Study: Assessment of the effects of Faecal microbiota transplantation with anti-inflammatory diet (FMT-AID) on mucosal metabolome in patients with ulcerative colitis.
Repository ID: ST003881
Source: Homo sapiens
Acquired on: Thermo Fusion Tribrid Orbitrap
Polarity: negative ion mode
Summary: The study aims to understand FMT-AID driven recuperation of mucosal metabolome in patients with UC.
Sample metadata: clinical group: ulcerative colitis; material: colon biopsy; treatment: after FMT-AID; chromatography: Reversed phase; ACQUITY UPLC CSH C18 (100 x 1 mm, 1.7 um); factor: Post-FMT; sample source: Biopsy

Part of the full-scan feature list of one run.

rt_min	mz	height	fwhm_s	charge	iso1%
4.13	275.0651	7.9e4	7	-	-
4.13	411.1890	6.6e4	9	-	-
4.13	113.9262	6.2e4	140	-	-
4.13	255.8222	5.6e4	19	-	-
4.13	261.8512	5.4e4	16	-	-
4.13	101.9411	5.4e4	17	-	-
4.13	418.9798	4.4e4	16	-	-
4.13	265.8511	3.9e4	19	-	-
4.13	283.0685	3.9e4	5	-	-
4.13	410.0318	3.4e4	14	-	-
4.13	649.0687	3.3e4	9	-	-
4.13	144.0453	2.8e4	9	-	-
4.13	153.8684	2.6e4	17	-	-
4.13	181.9375	2.0e4	17	-	-
4.13	236.8861	2.0e4	16	-	-
4.13	155.8654	1.8e4	16	-	-
4.13	309.8701	1.8e4	17	-	-
4.13	215.1402	1.8e4	12	-	-
4.13	440.9618	1.8e4	16	-	-
4.13	130.9834	1.7e4	16	-	-
4.13	317.0451	1.7e4	10	-	-
4.13	236.9265	1.7e4	19	-	-
4.13	317.8306	1.7e4	16	-	-
4.13	242.8517	1.7e4	16	-	-
4.13	296.9995	1.7e4	16	-	-
4.13	452.1679	1.6e4	7	-	-
4.13	228.8459	1.6e4	14	-	-
4.13	370.0254	1.5e4	16	-	-
4.13	347.0526	1.3e4	10	-	-
4.13	199.8810	1.3e4	16	-	-
4.13	148.9186	1.3e4	16	-	-
4.13	137.8988	1.1e4	17	-	-
4.16	331.1168	1.2e5	9	-	-
4.16	164.9473	7.4e4	14	-	-
4.16	303.9137	7.3e4	14	-	-
4.16	197.9022	4.9e4	21	-	-
4.16	119.9073	4.9e4	16	-	-
4.16	176.8747	4.3e4	14	-	-
4.16	171.9467	4.2e4	14	-	-
4.16	211.0723	3.1e4	7	-	-
